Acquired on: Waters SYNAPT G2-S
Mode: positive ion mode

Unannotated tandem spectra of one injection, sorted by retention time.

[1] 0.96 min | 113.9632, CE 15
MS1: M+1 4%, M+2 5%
50.430/558
68.023/381
78.890/436
89.756/327
97.262/400
104.593/999

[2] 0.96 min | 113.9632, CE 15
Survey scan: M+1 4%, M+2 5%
53.462/615
85.013/999
98.764/577

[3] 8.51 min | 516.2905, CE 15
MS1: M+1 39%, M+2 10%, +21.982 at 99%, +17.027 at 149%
91.054/60
93.069/49
105.071/90
126.020/210
129.068/55
137.095/90
157.100/202
159.114/125
171.116/56
185.132/97
189.129/56
199.141/67
199.148/138
200.151/82
201.158/50
201.165/86
208.060/135
209.131/199
210.136/163
213.158/98
225.159/60
227.141/330
227.179/52
229.110/49
243.170/58
319.240/378
320.240/53
337.241/137
337.250/580
352.153/70
462.259/999
463.261/128
463.269/71
464.271/91
472.934/56
498.158/77

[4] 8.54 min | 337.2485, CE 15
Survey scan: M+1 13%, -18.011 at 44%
81.069/103
105.105/83
131.083/113
141.068/174
147.083/307
151.077/137
151.921/143
154.072/110
155.083/133
171.112/110
179.081/209
179.085/84
183.115/430
183.779/147
185.131/77
187.109/87
193.095/103
195.112/87
207.109/103
209.130/999
210.136/167
222.814/110
223.144/163
227.142/190
241.155/147
251.180/100
256.181/87
270.131/83
274.223/80
279.204/220
288.184/80
293.229/87
300.337/87
319.238/133
331.350/87
337.252/595

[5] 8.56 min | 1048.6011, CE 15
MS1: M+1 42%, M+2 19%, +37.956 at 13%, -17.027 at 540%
122.073/40
166.010/47
292.219/29
319.369/46
337.250/227
393.073/34
399.357/30
441.755/40
462.261/999
463.264/416
464.271/44
477.503/32
480.271/390
481.276/87
483.844/69
498.278/157
498.287/46
499.299/30
516.279/41
517.291/35
533.311/34
538.280/37
554.785/51
558.813/36
678.564/38
693.835/30
729.764/41
817.432/33
1003.331/46
1023.193/46
1031.576/814
1032.564/102
1032.581/419
1033.581/228
1034.570/30
1034.592/34

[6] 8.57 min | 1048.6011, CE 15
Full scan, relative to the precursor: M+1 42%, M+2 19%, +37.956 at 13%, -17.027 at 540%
241.189/20
337.249/141
338.257/56
402.110/20
462.261/999
463.262/186
464.259/109
480.271/291
481.268/33
481.281/41
498.282/125
499.284/100
500.208/23
500.282/33
511.490/28
516.293/88
533.318/35
1013.568/47
1031.574/549
1032.575/300
1033.498/32
1033.559/21
1033.582/120
1034.571/20

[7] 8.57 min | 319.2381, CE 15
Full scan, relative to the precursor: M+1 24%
91.054/161
117.069/72
130.073/42
147.117/82
157.095/42
165.069/99
166.073/49
179.082/96
180.091/62
181.098/77
191.079/42
194.106/138
196.112/37
205.089/37
207.114/116
209.131/297
210.128/40
210.137/104
211.148/40
218.099/109
219.236/87
220.280/64
225.157/70
225.162/75
233.127/119
246.823/37
247.149/146
248.161/54
250.170/62
279.043/42
285.780/106
287.778/64
289.186/77
301.305/40
315.781/96
319.238/999

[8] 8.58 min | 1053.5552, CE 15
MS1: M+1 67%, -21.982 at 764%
148.003/63
190.104/92
240.825/89
395.256/136
396.258/65
413.262/252
414.264/136
451.133/68
462.263/62
484.243/152
485.247/68
502.251/201
503.258/65
520.261/203
520.273/72
521.266/60
538.273/999
539.278/417
612.945/82
661.765/83
763.325/64
777.411/70
847.180/65
900.042/65
934.407/66
940.894/84
959.046/73
1016.045/62
1031.574/257
1032.580/141
1033.568/71
1048.583/69
1048.606/61
1049.613/61
1053.548/316
1053.566/240

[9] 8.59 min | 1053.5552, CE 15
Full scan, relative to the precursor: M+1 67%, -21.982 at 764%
305.852/31
338.242/33
395.249/108
397.251/33
413.266/144
414.262/46
462.258/47
484.243/120
502.248/83
502.264/47
503.256/80
512.778/44
519.633/37
520.256/200
520.265/234
521.267/70
522.263/47
538.274/999
539.275/334
540.278/65
541.202/38
659.763/45
663.310/45
752.903/62
777.193/31
825.632/43
858.029/51
931.283/42
966.677/46
983.476/37
1002.495/32
1019.024/33
1031.595/40
1037.598/34
1053.549/227
1053.568/237

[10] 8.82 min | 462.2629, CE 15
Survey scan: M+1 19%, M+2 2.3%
77.037/268
126.020/283
128.063/275
143.081/298
145.099/291
157.101/741
159.116/306
194.041/421
199.107/230
199.145/353
199.150/358
208.064/237
209.048/275
209.130/574
216.056/352
227.138/393
227.147/617
237.159/551
252.184/291
268.098/283
309.219/237
316.354/237
319.240/505
331.182/314
337.250/753
339.891/252
345.313/321
354.428/298
384.163/291
387.436/252
400.915/275
426.870/245
445.968/245
449.175/291
462.260/999
462.267/779

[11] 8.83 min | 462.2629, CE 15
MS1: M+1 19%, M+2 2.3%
91.054/304
96.923/261
119.083/481
126.021/999
129.064/252
135.117/201
142.074/211
143.084/391
145.102/221
157.102/231
163.109/532
166.051/320
171.114/411
173.130/241
185.096/221
187.106/411
199.148/572
209.127/289
209.135/350
210.135/311
213.163/511
215.137/471
217.126/321
222.079/201
238.165/210
248.161/221
270.325/201
282.190/261
287.165/271
320.236/541
337.253/216
358.286/331
360.815/241
384.709/211
456.872/211
462.267/454

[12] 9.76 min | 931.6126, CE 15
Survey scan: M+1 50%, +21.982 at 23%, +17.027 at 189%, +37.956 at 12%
209.130/22
319.239/76
337.249/220
338.252/69
412.279/999
413.283/233
430.290/470
431.294/139
448.300/147
449.305/48
466.311/152
467.313/33
931.612/158

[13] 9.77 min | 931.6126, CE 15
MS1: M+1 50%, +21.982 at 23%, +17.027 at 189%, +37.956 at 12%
209.130/31
319.240/78
320.242/22
337.248/223
338.252/54
412.280/999
413.283/249
414.287/21
430.290/452
431.293/122
448.300/138
449.303/33
466.312/139
467.314/37
931.612/164

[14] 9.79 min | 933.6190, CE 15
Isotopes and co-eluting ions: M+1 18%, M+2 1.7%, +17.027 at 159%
199.146/21
209.131/36
319.238/91
320.239/67
337.248/294
338.251/241
339.253/29
412.279/953
413.283/999
414.286/183
430.290/408
431.292/468
432.295/89
448.300/195
449.301/166
450.305/40
466.310/106
467.312/139
468.317/42
931.612/25
933.618/131

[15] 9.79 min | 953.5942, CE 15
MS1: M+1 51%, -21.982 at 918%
488.291/999
489.295/253
490.296/28
953.594/149

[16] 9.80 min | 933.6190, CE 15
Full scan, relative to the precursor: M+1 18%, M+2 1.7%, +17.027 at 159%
158.081/24
209.129/27
319.239/88
320.242/92
337.249/191
338.252/171
339.259/27
412.279/819
413.283/999
414.285/143
415.288/25
430.289/457
431.293/483
432.293/64
448.300/187
449.303/175
450.309/33
466.310/151
467.305/44
467.317/66
468.314/44
931.606/29
933.622/135

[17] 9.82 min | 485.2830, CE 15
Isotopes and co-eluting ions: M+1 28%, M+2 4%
77.038/52
97.102/43
133.097/42
144.086/74
157.099/51
186.132/48
209.132/69
210.135/63
213.159/74
241.190/42
255.170/39
270.024/45
287.860/53
306.374/47
320.236/54
337.245/57
338.247/39
367.181/39
376.128/52
389.299/39
390.258/169
395.253/61
396.251/44
404.220/113
407.238/83
412.273/100
412.283/245
413.261/610
413.288/85
414.265/48
417.784/42
422.236/62
434.253/72
447.228/77
470.281/999
471.282/140

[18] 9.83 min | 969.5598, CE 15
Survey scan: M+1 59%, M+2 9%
504.260/999
505.260/123
505.273/93
506.279/24
735.096/24
736.908/32
905.245/24
969.555/248

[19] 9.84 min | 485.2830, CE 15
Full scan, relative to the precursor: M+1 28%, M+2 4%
183.109/53
199.146/98
209.061/98
209.129/171
217.193/58
225.158/71
248.095/45
253.195/46
264.978/66
285.890/46
287.724/46
337.254/56
338.252/61
345.180/56
346.303/71
384.998/51
395.244/82
406.239/48
412.272/188
412.282/148
412.291/64
413.262/617
413.284/111
414.268/123
424.243/143
432.293/69
433.791/56
434.245/100
444.146/109
451.164/58
452.275/184
453.280/81
468.226/63
470.278/999
471.280/63
477.468/48

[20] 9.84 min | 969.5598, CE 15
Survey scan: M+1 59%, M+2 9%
339.994/27
340.013/36
360.394/36
360.872/41
401.834/126
504.179/69
504.253/994
504.263/999
504.304/27
505.143/32
505.261/489
506.257/79
506.273/41
517.669/43
575.380/41
586.100/58
591.891/32
649.348/60
736.910/47
737.412/23
737.427/123
737.921/58
775.054/41
775.657/29
842.148/61
853.549/56
859.047/45
874.741/41
969.551/476

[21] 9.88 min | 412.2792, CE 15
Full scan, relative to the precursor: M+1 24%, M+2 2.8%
93.073/278
105.068/141
106.073/120
109.111/134
120.087/130
121.064/192
130.079/196
143.084/141
145.102/319
146.101/172
148.124/117
156.092/124
159.116/230
171.118/179
181.100/127
183.114/175
194.108/148
201.129/158
209.129/999
211.145/275
227.140/212
228.152/134
239.173/168
241.157/206
272.821/223
282.212/134
291.967/227
293.981/168
295.240/117
319.237/164
319.245/128
320.241/258
331.005/553
337.248/895
345.713/137
412.277/583

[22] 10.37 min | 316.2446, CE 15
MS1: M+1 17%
52.028/174
58.971/173
72.101/293
76.891/467
80.010/239
85.027/999
134.892/261
135.932/163
144.101/250
151.985/206
154.008/304
154.086/163
157.875/174
168.097/174
168.859/282
175.828/282
181.072/261
193.196/195
194.853/163
201.035/640
202.871/195
220.083/228
226.098/217
227.099/195
231.266/456
234.978/282
239.237/163
258.810/163
275.191/250
278.003/282
285.286/369
286.700/271
299.182/402
303.093/206
310.744/271
316.240/966

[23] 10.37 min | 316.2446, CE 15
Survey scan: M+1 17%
85.026/310
85.030/303
86.032/602
129.951/238
176.853/999
220.003/476
235.204/285
257.883/333
277.313/396
304.728/238
307.326/317
316.241/856

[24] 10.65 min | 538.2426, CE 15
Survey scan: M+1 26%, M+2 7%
175.145/78
200.804/78
204.247/75
206.962/52
241.178/46
310.741/75
311.745/114
314.992/52
321.185/101
353.873/46
389.436/92
394.004/72
399.374/49
410.059/49
410.905/62
413.301/56
414.986/49
416.997/75
418.319/78
420.143/49
425.891/75
427.295/52
459.148/85
462.323/49
502.208/108
502.222/632
502.244/147
503.225/75
505.222/75
508.249/59
520.239/547
521.229/105
521.241/59
521.254/83
535.495/49
538.244/999

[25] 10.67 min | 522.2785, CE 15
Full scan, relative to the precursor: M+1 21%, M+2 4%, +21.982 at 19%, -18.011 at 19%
73.900/73
123.898/67
135.925/97
148.001/647
154.925/60
174.789/73
189.123/109
216.047/64
228.873/71
240.940/81
302.762/116
310.101/88
338.137/56
340.270/62
352.146/79
355.177/189
361.247/231
379.253/73
384.913/82
388.109/97
391.431/82
403.750/101
411.500/71
427.189/77
439.937/70
468.307/56
468.818/56
486.258/999
486.267/422
487.265/295
488.255/180
504.273/403
505.273/69
512.344/60
517.825/60
522.271/240

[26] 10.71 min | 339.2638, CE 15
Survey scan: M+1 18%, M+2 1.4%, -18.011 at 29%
51.962/132
56.954/101
70.945/101
72.095/317
78.899/207
97.917/113
112.115/132
115.863/189
120.853/744
132.085/141
144.087/133
144.989/123
145.104/182
168.899/128
170.105/123
180.862/137
196.887/115
201.159/115
207.032/137
222.205/207
232.819/348
233.960/141
238.219/137
250.778/132
257.089/115
263.881/154
266.091/123
284.320/163
292.191/198
293.043/181
306.335/348
312.668/110
321.249/269
323.945/194
333.963/163
339.264/999

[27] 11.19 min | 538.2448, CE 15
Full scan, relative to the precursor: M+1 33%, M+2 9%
67.087/139
73.042/156
123.909/101
126.113/127
133.060/243
176.866/413
187.965/101
204.971/92
336.395/98
347.256/90
350.407/87
381.659/107
393.454/107
409.175/95
415.192/107
417.372/139
418.896/124
436.413/90
454.205/153
474.514/107
491.502/107
501.212/98
501.608/107
502.181/110
502.226/867
503.215/87
503.228/208
503.499/121
504.220/90
508.241/92
519.987/116
520.246/486
521.229/110
521.239/162
522.967/95
538.241/999

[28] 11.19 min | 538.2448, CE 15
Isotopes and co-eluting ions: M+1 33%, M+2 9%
111.011/35
112.962/47
124.139/98
192.149/39
194.228/41
195.972/57
208.001/39
316.747/72
328.746/51
360.073/39
362.027/37
365.209/88
373.235/41
409.330/53
413.236/72
427.962/47
453.720/67
461.180/118
464.738/43
488.231/47
490.220/39
502.137/37
502.209/145
502.220/195
502.229/397
503.226/153
503.410/78
504.229/45
505.382/61
507.336/51
520.227/59
520.240/258
521.235/229
521.978/51
522.228/125
538.243/999

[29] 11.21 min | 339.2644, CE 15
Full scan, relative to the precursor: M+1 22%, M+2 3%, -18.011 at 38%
57.985/367
68.994/417
69.987/493
81.075/379
91.054/396
98.001/480
107.083/708
113.040/557
119.972/430
120.044/417
134.106/405
135.085/519
139.153/417
143.084/582
144.155/443
150.881/632
166.191/531
179.821/417
204.234/468
207.896/847
214.061/443
237.163/999
246.181/468
249.043/619
255.261/430
261.024/480
261.129/531
261.876/455
279.800/455
282.749/607
286.850/569
297.827/405
316.716/746
318.861/493
321.252/619
339.263/569

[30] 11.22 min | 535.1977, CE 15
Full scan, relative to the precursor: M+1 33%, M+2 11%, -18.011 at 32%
159.937/113
160.942/109
187.990/83
194.935/130
226.011/190
228.929/86
249.923/133
261.984/96
340.248/163
351.164/86
378.798/100
380.065/130
413.243/150
459.401/90
465.332/110
475.137/143
493.185/86
498.327/130
499.047/100
502.221/999
502.236/251
503.224/108
503.232/223
506.182/200
507.232/90
509.194/100
517.175/352
517.189/100
517.204/116
518.192/143
519.233/86
520.230/762
520.242/245
520.271/133
523.237/103
535.196/864

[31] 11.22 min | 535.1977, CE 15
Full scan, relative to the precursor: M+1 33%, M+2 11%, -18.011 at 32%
227.013/88
285.983/74
325.039/82
329.148/192
336.033/158
340.033/68
354.044/153
355.041/110
356.057/153
367.169/107
392.158/71
399.922/93
411.191/107
413.239/65
417.976/68
448.176/88
451.995/90
463.231/93
500.214/71
502.214/362
502.223/999
503.210/74
503.238/99
503.519/74
506.195/79
507.164/65
507.211/99
517.185/235
518.194/167
519.189/173
520.243/362
521.238/155
523.889/79
529.132/71
533.192/144
535.199/724

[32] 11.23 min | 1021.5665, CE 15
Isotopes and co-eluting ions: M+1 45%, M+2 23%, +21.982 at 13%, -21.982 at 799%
148.004/55
390.164/37
397.266/310
397.798/35
398.270/103
441.253/34
486.258/310
487.258/44
489.259/35
504.267/565
505.281/39
522.279/999
523.280/386
524.288/35
560.160/37
576.354/36
608.360/47
674.601/47
698.419/38
722.622/37
727.094/51
750.533/35
777.242/45
786.329/54
824.875/58
876.425/56
879.522/38
900.518/34
985.802/40
987.533/34
999.580/173
1000.587/103
1001.575/50
1001.598/64
1005.530/50
1021.571/353

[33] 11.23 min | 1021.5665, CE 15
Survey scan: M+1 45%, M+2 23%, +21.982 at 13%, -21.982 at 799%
397.268/220
397.352/30
398.273/50
409.946/31
486.258/329
487.265/78
504.267/458
505.268/177
506.273/34
522.280/999
523.282/331
524.278/93
612.786/31
675.270/25
887.988/27
964.630/22
969.509/20
987.514/40
1021.570/304

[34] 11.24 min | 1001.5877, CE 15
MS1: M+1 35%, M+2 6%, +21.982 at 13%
126.021/39
321.253/20
322.259/29
339.263/72
340.268/45
464.277/999
465.280/820
466.268/99
466.280/352
467.280/47
482.289/72
483.290/82
484.287/44
500.299/88
501.305/89
502.296/57
854.217/24
999.583/113
1001.589/188

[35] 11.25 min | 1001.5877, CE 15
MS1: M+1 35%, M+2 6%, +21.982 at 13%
321.253/31
339.265/87
340.267/72
464.276/999
465.280/855
466.276/356
467.272/40
467.284/35
482.286/97
483.289/122
484.287/34
499.531/25
500.294/108
500.302/33
501.301/87
502.304/61
999.566/24
1001.589/168

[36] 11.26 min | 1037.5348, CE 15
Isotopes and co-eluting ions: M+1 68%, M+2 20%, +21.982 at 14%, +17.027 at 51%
138.101/99
148.889/95
179.101/90
279.303/92
339.988/91
413.236/123
500.207/123
501.212/102
502.221/306
511.022/149
518.504/135
520.248/177
521.246/98
538.251/525
538.264/111
539.246/119
539.256/237
612.966/91
750.346/142
861.786/97
883.782/102
912.853/90
925.239/92
965.479/377
965.501/346
966.490/544
967.498/95
983.517/130
999.590/516
1000.596/399
1001.591/97
1020.540/163
1021.551/268
1021.575/154
1022.567/179
1037.537/999

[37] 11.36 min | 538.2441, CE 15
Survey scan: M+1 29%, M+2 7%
154.058/40
163.973/39
185.129/44
199.150/27
223.999/33
228.139/56
294.013/29
295.700/27
321.255/28
331.093/27
352.893/58
406.325/35
413.240/133
436.289/52
448.179/45
484.213/42
485.211/28
488.547/123
489.203/35
494.190/31
499.520/37
502.180/44
502.221/690
503.151/46
503.227/220
504.211/57
504.230/81
505.728/40
506.238/86
508.238/69
520.223/51
520.237/313
520.645/29
521.241/139
522.222/35
538.245/999

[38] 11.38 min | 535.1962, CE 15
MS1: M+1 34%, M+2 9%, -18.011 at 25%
102.117/218
141.094/227
172.167/143
226.815/151
238.877/164
280.144/164
294.050/256
296.023/160
302.125/218
303.748/235
306.297/243
315.112/172
331.661/172
339.113/176
355.044/441
356.059/168
413.240/239
414.012/164
424.429/172
426.878/143
429.414/160
433.733/160
456.412/269
457.683/151
459.117/273
492.329/164
495.766/210
502.223/810
503.919/160
517.187/525
517.439/210
518.160/189
520.237/999
531.275/525
531.817/151
535.203/837

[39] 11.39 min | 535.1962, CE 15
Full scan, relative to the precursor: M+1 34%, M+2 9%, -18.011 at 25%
206.032/92
215.034/82
221.942/102
233.951/88
252.966/98
272.065/129
281.050/126
294.232/88
298.083/82
303.013/85
313.053/92
334.141/92
339.056/207
340.028/146
353.087/95
354.043/319
375.139/146
400.315/98
405.215/139
413.247/205
440.747/88
470.418/115
476.698/112
500.137/149
501.164/126
502.171/105
502.220/502
502.231/999
503.227/115
517.192/195
518.187/115
520.226/140
520.241/485
520.266/153
528.635/109
535.199/403

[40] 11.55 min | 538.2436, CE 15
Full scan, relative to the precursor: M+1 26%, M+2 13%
403.746/292
408.430/230
413.239/353
413.826/292
453.208/277
457.178/400
478.376/323
492.080/261
502.217/230
502.229/391
503.159/261
503.227/783
504.223/384
506.207/215
512.464/307
520.243/999
522.228/292
538.245/790
